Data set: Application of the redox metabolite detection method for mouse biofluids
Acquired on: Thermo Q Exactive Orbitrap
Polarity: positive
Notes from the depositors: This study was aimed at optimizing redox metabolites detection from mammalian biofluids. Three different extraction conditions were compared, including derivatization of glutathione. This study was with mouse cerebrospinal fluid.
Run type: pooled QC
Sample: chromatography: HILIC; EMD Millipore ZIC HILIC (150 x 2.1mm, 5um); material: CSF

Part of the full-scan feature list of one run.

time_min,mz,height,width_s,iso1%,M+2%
0.14,74.096,8.8e7,12,-,-
0.19,139.123,1.7e6,18,-,-
0.24,74.096,7.0e7,6,0,-
0.27,75.100,3.1e6,8,-,-
0.29,128.953,5.6e5,12,-,-
0.32,74.079,1.9e5,11,-,-
0.39,74.096,6.3e7,11,-,-
0.49,128.953,5.0e5,8,-,-
0.54,74.096,4.6e7,11,-,-
0.62,74.096,5.1e7,18,-,-
0.64,135.101,7.1e5,18,-,-
0.69,149.117,2.5e6,6,-,-
0.72,128.953,5.5e5,11,-,-
0.82,74.114,1.2e5,29,-,-
0.87,149.117,2.6e6,21,-,-
0.94,74.096,3.8e7,14,-,-
1.04,128.953,5.3e5,39,-,-
1.07,74.096,3.4e7,12,-,-
1.07,130.159,3.8e6,33,-,-
1.12,149.117,2.6e6,166,-,-
1.12,135.101,6.9e5,14,-,-
1.35,74.096,2.4e7,8,-,-
1.37,135.101,6.6e5,11,-,-
1.42,74.096,2.8e7,14,0,-
1.55,128.953,5.9e5,26,-,-
1.60,74.096,2.4e7,32,0,-
1.87,447.135,2.9e5,8,-,-
1.87,468.974,2.4e5,14,23,-
1.87,391.073,1.4e5,9,-,-
1.87,610.183,1.3e5,18,-,-
1.90,442.037,1.2e6,11,18,8
1.90,502.040,5.2e5,11,20,12
1.90,474.009,3.3e5,11,22,14
1.90,237.196,3.2e5,81,-,-
1.90,470.068,2.8e5,11,17,-
1.92,449.348,1.0e7,9,28,4
1.92,393.285,6.6e6,11,22,3
1.92,421.317,4.4e6,11,24,3
1.92,376.259,2.5e6,12,23,3
1.92,428.021,3.6e5,8,24,-
1.92,446.992,2.7e5,8,19,-
1.92,488.024,2.2e5,9,24,-
1.92,459.993,1.6e5,11,-,-
1.95,304.175,5.6e5,11,13,-
1.95,332.206,3.5e5,11,17,-
1.95,454.958,1.9e5,12,15,-
1.95,287.148,1.2e5,11,-,-
2.05,74.096,1.9e7,9,-,-
2.08,228.195,4.7e5,24,17,-
2.08,273.253,1.5e5,15,-,-
2.13,113.060,6.1e5,18,7,-
2.13,219.122,3.7e5,9,-,-
2.13,236.149,1.8e5,9,-,-
2.13,214.180,1.3e5,30,-,-
2.15,74.096,2.0e7,12,0,-
2.15,264.180,2.5e5,10,-,-
2.15,217.107,1.3e5,10,-,-
2.17,613.350,2.8e5,10,39,33
2.17,365.300,2.4e5,13,-,-
2.17,248.075,1.8e5,9,-,-
2.17,165.010,1.5e5,13,-,-
2.20,238.099,1.8e8,12,14,33
2.20,125.015,3.5e6,15,7,29
2.20,179.062,1.4e6,15,10,35
2.20,220.088,7.2e5,12,17,37
2.20,235.089,2.8e5,10,-,-
2.20,241.093,2.7e5,10,-,-
2.20,163.031,2.4e5,15,-,-
2.20,166.042,1.9e5,16,-,-
2.20,189.046,1.8e5,13,-,-
2.20,115.054,1.6e5,15,-,-
2.20,251.112,1.4e5,15,-,-
2.22,128.953,3.9e5,21,-,-
2.25,226.180,6.9e5,9,-,-
2.25,244.190,4.9e5,10,-,-
2.25,289.248,2.2e5,10,-,-
2.25,476.305,1.3e5,9,-,-
2.27,249.115,4.0e5,13,-,-
2.27,432.279,1.8e5,12,-,-
2.30,224.083,2.5e7,12,13,33
2.30,207.057,5.0e6,15,12,30
2.32,74.096,1.7e7,10,-,-
2.32,254.094,2.4e6,20,14,34
2.32,388.253,3.5e5,7,-,-
2.32,206.073,1.9e5,12,-,-
2.32,174.149,1.7e5,18,-,-
2.32,222.068,1.6e5,13,-,-
2.35,230.065,5.5e5,9,10,-
2.35,156.138,4.7e5,12,10,-
2.35,344.227,3.2e5,9,20,-
2.35,212.164,1.4e5,12,-,-
2.37,135.101,2.7e6,9,7,-
2.37,218.066,5.2e5,9,10,-
2.37,89.060,2.8e5,9,-,-
2.37,251.084,2.5e5,12,-,-
2.37,281.134,2.2e5,11,-,-
2.37,152.128,2.2e5,9,-,-
2.40,74.096,1.5e7,9,-,-
2.42,300.201,3.6e5,6,-,-
2.42,283.175,2.1e5,8,-,-
2.42,328.232,1.7e5,6,-,-
2.42,211.180,1.4e5,89,-,-
2.42,449.366,1.3e5,103,-,-
2.45,192.159,5.1e6,8,9,-
2.45,239.148,1.3e6,8,9,-
2.45,238.083,1.1e6,8,9,-
2.45,235.099,1.1e6,9,14,31
2.45,284.206,5.8e5,8,-,-
2.45,222.097,4.8e5,6,-,-
2.45,325.102,4.4e5,8,13,-
2.45,350.107,3.5e5,6,-,-
2.45,535.022,2.7e5,8,-,-
2.45,223.052,2.2e5,17,-,-
2.45,343.113,2.0e5,6,-,-
2.45,198.149,1.6e5,6,-,-
2.45,394.134,1.6e5,6,-,-
2.45,265.110,1.5e5,9,-,-
2.47,239.066,6.5e6,6,9,-
2.47,283.030,4.6e5,9,10,-
2.47,284.196,2.9e5,17,-,-
2.47,256.175,2.9e5,6,-,-
2.47,149.071,2.8e5,23,-,-
2.47,242.066,2.8e5,9,-,-
2.47,195.076,2.0e5,6,-,-
2.47,185.056,1.8e5,8,-,-
2.47,211.045,1.8e5,11,-,-
2.47,244.081,1.5e5,11,-,-
2.55,242.094,2.1e5,15,-,-
2.55,177.046,1.7e5,15,-,-
2.58,74.096,1.7e7,14,-,-
2.58,240.078,1.0e7,17,13,32
2.58,195.123,2.8e6,14,10,1
2.58,195.057,4.5e5,12,17,29
2.58,237.105,3.4e5,20,-,-
2.58,205.041,1.6e5,17,-,-
2.58,212.149,1.5e5,15,-,-
2.60,221.110,1.2e7,17,13,4
2.63,427.959,1.4e5,15,-,-
2.65,199.071,2.3e5,14,-,-
2.68,141.066,3.1e5,14,-,-
2.68,181.026,2.3e5,11,-,-
2.70,167.081,8.2e5,14,9,-
2.70,251.094,6.5e5,15,12,27
2.70,281.222,1.7e5,18,-,-
2.73,169.097,2.0e5,12,-,-
2.73,229.031,1.8e5,17,-,-
2.83,125.071,2.0e5,29,-,-
2.83,95.024,2.0e5,12,-,-
2.85,127.050,2.1e6,12,5,-
2.85,188.055,2.7e5,20,-,-
2.85,251.123,2.1e5,18,-,-
2.88,151.096,2.5e6,12,7,-
2.88,168.123,6.0e5,12,8,-
2.88,170.045,4.5e5,15,7,-
2.90,74.096,1.4e7,26,-,-
2.90,171.076,4.4e5,14,-,-
2.90,196.154,2.3e5,12,-,-
2.90,267.206,1.3e5,18,-,-
2.95,407.269,1.8e5,183,-,-
2.98,268.960,5.1e5,41,11,-
3.05,144.982,9.0e5,18,5,47
3.08,166.097,1.7e5,17,-,-
3.10,157.061,3.9e5,14,-,-
3.10,415.042,1.4e5,27,-,-
3.10,208.154,1.2e5,15,-,-
3.13,74.096,1.1e7,11,-,-
3.13,253.191,7.4e5,20,16,-
3.13,155.081,5.7e5,18,10,-
3.13,256.092,3.9e5,15,10,-
3.13,102.055,3.5e5,14,-,-
3.13,436.341,2.7e5,180,33,-
3.13,191.066,1.5e5,14,-,-
3.20,123.055,2.7e6,13,7,-
3.20,477.950,9.9e5,25,18,17
3.23,74.096,1.0e7,9,-,-
3.25,505.981,3.4e5,21,24,16
3.25,154.050,1.8e5,12,-,-
3.28,74.096,1.1e7,9,-,-
3.28,153.066,7.7e5,16,8,-
3.28,472.915,2.3e5,16,-,-
3.28,482.905,1.4e5,28,17,-
3.35,900.857,2.4e5,13,34,44
3.35,192.086,1.3e5,16,-,-
3.40,74.096,9.9e6,19,-,-
3.45,474.009,8.9e6,18,18,12
3.45,878.876,6.9e5,15,39,36
3.45,187.071,2.0e5,15,-,-
3.48,466.907,9.5e5,19,17,19
3.48,873.920,1.9e5,16,28,30
3.48,868.886,1.6e5,10,-,-
3.48,449.968,1.5e5,21,-,-
3.50,445.945,1.7e5,24,-,-
3.50,445.952,1.7e5,19,-,-
3.50,354.156,1.7e5,10,-,-
3.53,450.933,4.5e6,16,17,13
3.53,121.040,5.1e5,15,-,-
3.53,846.904,4.1e5,12,37,32
3.53,392.118,2.5e5,18,16,-
3.53,300.091,2.3e5,13,-,-
3.55,410.940,2.6e5,24,21,-
3.57,445.977,2.5e7,24,17,12
3.57,272.060,1.3e5,13,-,-
3.60,139.050,3.4e5,22,7,-
3.60,188.055,1.4e5,15,-,-
3.62,239.175,1.6e6,19,16,-
3.65,185.092,8.0e6,16,9,1
3.65,74.096,5.6e6,7,-,-
3.65,167.081,5.7e5,19,10,-
3.65,149.071,2.0e5,18,-,-
3.67,113.071,2.3e6,7,-,-
3.70,127.086,6.7e5,9,9,-
3.77,74.096,7.3e6,41,-,-
3.77,95.060,1.2e5,16,-,-
3.79,113.071,3.3e6,12,6,-
3.79,127.086,8.3e5,7,7,-
3.92,150.112,4.0e5,18,10,-
3.92,413.982,3.2e5,26,-,-
3.92,118.123,2.6e5,18,-,-
3.92,491.983,2.0e5,47,-,-
3.94,258.080,5.1e5,28,-,-
3.99,413.968,1.4e5,31,-,-
4.01,74.096,5.6e6,13,-,-
4.01,257.076,4.8e6,28,-,-
4.11,414.005,6.0e7,29,16,8
4.11,442.037,1.6e6,31,19,9
4.11,809.977,1.6e6,25,32,21
4.11,268.103,8.0e5,23,10,-
4.11,378.968,5.4e5,29,14,11
4.11,343.113,2.0e5,29,20,-
4.14,230.066,1.5e5,19,-,-
4.14,396.979,1.4e5,26,-,-
4.16,172.060,2.1e5,25,-,-
4.28,180.086,1.2e6,32,7,-
4.28,489.397,1.3e5,139,-,-
4.31,418.961,6.6e6,56,16,8
4.31,149.117,1.7e6,591,-,-
4.31,398.977,2.5e5,16,15,17
4.33,814.933,2.0e6,59,34,22
4.33,434.935,6.2e5,69,18,15
4.36,220.118,2.5e6,19,9,-
4.36,157.097,1.6e5,18,-,-
4.41,130.050,1.4e5,22,-,-
4.48,74.096,5.4e6,18,-,-
4.50,143.081,1.3e6,19,-,-
4.50,836.914,4.2e5,71,41,-
4.50,334.113,3.7e5,19,16,-
4.50,125.071,1.6e5,100,-,-
4.50,450.933,1.5e5,46,23,-
4.50,215.102,1.4e5,28,-,-
4.53,289.055,4.8e5,21,14,-
4.53,157.170,1.5e5,53,-,-
4.58,74.096,5.7e6,10,-,-
4.60,217.082,4.0e5,19,11,-
4.60,297.180,2.1e5,25,-,-
4.60,199.071,1.7e5,18,-,-
4.60,474.009,1.7e5,41,-,-
4.60,210.133,1.4e5,19,-,-
4.70,74.096,6.0e6,9,-,-
4.70,221.110,2.4e5,6,-,-
4.70,113.071,2.2e5,6,-,-
4.73,188.055,1.4e5,19,-,-
4.75,114.066,2.1e6,19,5,-
4.80,74.096,4.6e6,6,-,-
4.82,572.488,2.7e5,109,-,-
4.90,129.105,2.1e6,21,-,-
4.90,166.086,1.7e6,19,11,-
4.90,120.081,9.9e5,21,9,-
4.90,201.087,3.4e5,37,11,-
4.90,175.110,3.4e5,21,-,-
4.90,128.101,1.7e5,21,-,-
4.90,431.093,1.3e5,33,-,-
4.92,176.113,4.4e6,21,-,-
4.92,415.098,6.5e5,30,18,-
4.95,437.080,3.4e5,30,21,-
4.97,74.096,5.7e6,15,-,-
4.97,544.457,6.3e5,250,-,-
4.97,158.117,2.8e5,21,10,-
5.02,464.373,1.9e5,230,-,-
5.05,284.196,2.7e5,146,-,-
5.05,492.404,1.3e5,230,-,-
5.07,317.097,1.5e5,25,-,-
5.17,148.060,4.7e5,66,8,-
5.25,137.046,1.6e6,21,7,-
5.30,112.050,1.4e5,18,-,-
5.39,173.092,1.1e6,19,7,-
5.42,111.055,2.2e5,22,-,-
5.44,129.066,2.8e5,21,-,-
5.44,448.290,1.4e5,109,-,-
5.52,436.342,3.0e5,212,-,-
5.54,74.096,6.0e6,43,-,-
5.54,139.119,1.3e6,12,-,-
5.54,144.102,4.4e5,19,7,-
5.57,135.102,4.9e5,15,-,-
5.62,139.119,1.3e6,18,-,-
5.62,132.102,3.3e5,25,8,-
5.77,135.101,5.0e5,21,-,-
5.77,440.943,4.0e5,78,-,-
5.79,76.076,2.1e5,18,-,-
5.89,204.123,8.2e5,19,10,-
5.97,137.046,5.3e5,24,-,-
5.97,106.086,1.7e5,18,-,-
5.97,269.088,1.6e5,24,-,-
5.97,291.069,1.4e5,21,-,-
6.02,130.159,3.0e6,27,9,-
6.02,418.961,1.3e6,6,17,8
6.02,414.005,9.3e5,6,17,-
6.02,238.099,5.7e5,7,12,36
6.02,814.933,4.8e5,6,31,-
6.02,445.978,3.0e5,6,-,-
6.02,185.092,1.6e5,21,-,-
6.02,221.110,1.5e5,7,-,-
6.02,183.149,1.5e5,7,-,-
6.02,434.935,1.5e5,6,-,-
6.02,111.092,1.5e5,7,-,-
6.04,139.119,1.6e6,21,-,-
6.04,92.110,2.4e5,24,-,-
6.04,150.058,1.7e5,7,-,-
6.07,118.086,1.1e6,19,5,-
6.14,165.051,1.8e5,24,-,-
6.17,367.005,4.4e5,9,15,8
6.17,410.969,1.6e5,10,19,-
6.17,388.987,1.4e5,9,-,-
6.19,219.097,1.9e5,9,-,-
6.19,245.076,1.7e5,7,-,-
6.22,150.058,1.3e6,6,7,4
6.22,271.092,6.0e5,9,14,-
6.22,192.050,5.8e5,33,7,-
6.22,257.076,2.6e5,16,-,-
6.24,156.072,2.8e6,8,-,-
6.24,164.092,2.5e5,9,-,-
6.24,242.113,1.7e5,12,-,-
6.27,138.048,9.4e5,12,-,-
6.27,188.070,7.5e5,16,12,-
6.27,133.032,2.8e5,12,-,-
6.27,158.068,1.6e5,10,-,-
6.27,155.069,1.5e5,10,-,-
6.29,135.102,5.4e5,60,-,-
6.29,172.060,2.4e5,19,-,-
6.29,211.069,2.0e5,10,-,-
6.32,189.087,9.9e5,12,7,-
6.32,203.102,9.4e5,21,9,74
6.32,130.050,4.3e5,15,6,-
6.32,102.055,1.6e5,24,-,-
6.34,74.096,5.0e6,33,-,-
6.37,414.006,8.9e5,6,-,-
6.37,238.099,4.1e5,6,-,-
6.37,445.978,3.2e5,12,-,-
6.39,170.970,4.9e5,13,-,-
6.42,233.003,1.4e5,15,-,-
6.47,139.050,8.1e5,15,7,-
6.47,112.050,2.1e5,23,-,-
6.47,138.055,1.3e5,20,-,-
6.54,159.076,1.5e5,23,-,-
6.59,244.092,2.5e5,21,12,16
6.59,418.961,2.0e5,12,-,-
6.59,141.066,1.6e5,21,-,-
6.62,414.006,1.8e5,8,-,-
6.74,174.998,4.1e5,23,8,-
6.74,229.154,2.9e5,18,15,-
6.74,185.165,1.8e5,33,16,-
6.77,451.007,2.2e5,20,15,-
6.77,282.119,1.3e5,23,-,-
6.84,414.005,1.3e6,6,-,-
6.84,238.099,5.5e5,12,17,36
6.84,221.110,2.1e5,8,-,-
6.84,185.092,1.6e5,6,-,-
6.84,183.149,1.5e5,9,-,-
6.87,217.082,3.4e5,15,-,-
6.94,418.961,5.9e5,6,-,-
6.94,204.087,1.4e5,68,-,-
6.94,445.978,1.4e5,6,-,-
7.02,74.096,5.4e6,23,-,-
7.02,130.159,1.2e6,24,-,-
7.05,170.092,5.6e5,18,8,8
7.05,407.269,2.3e5,217,-,-
7.05,128.953,1.9e5,39,-,-
7.07,120.065,6.8e5,21,5,-
7.07,118.086,3.3e5,20,-,-
7.10,124.100,8.2e5,18,-,-
7.10,77.091,2.0e5,18,-,-
7.17,135.101,5.1e5,9,-,-
7.20,74.096,5.3e6,20,-,-
7.32,150.998,1.5e5,18,-,-
7.35,414.006,6.5e5,6,15,-
7.35,418.961,5.4e5,9,-,-
7.35,135.101,5.1e5,11,-,-
7.35,185.092,1.7e5,6,-,-
7.37,225.071,4.1e5,24,7,-
7.37,190.035,3.6e5,23,7,-
7.37,144.029,1.2e5,20,-,-
7.40,122.084,7.3e6,11,-,-
7.40,230.027,7.2e5,26,7,-
7.40,208.045,3.2e5,23,-,-
7.42,74.096,6.0e6,20,-,-
7.42,116.071,3.2e5,17,-,-
7.42,75.076,2.6e5,17,-,-
7.42,253.103,2.5e5,26,12,-
7.42,121.081,2.5e5,17,-,-
7.42,217.082,2.2e5,18,-,-
7.42,247.092,2.1e5,20,-,-
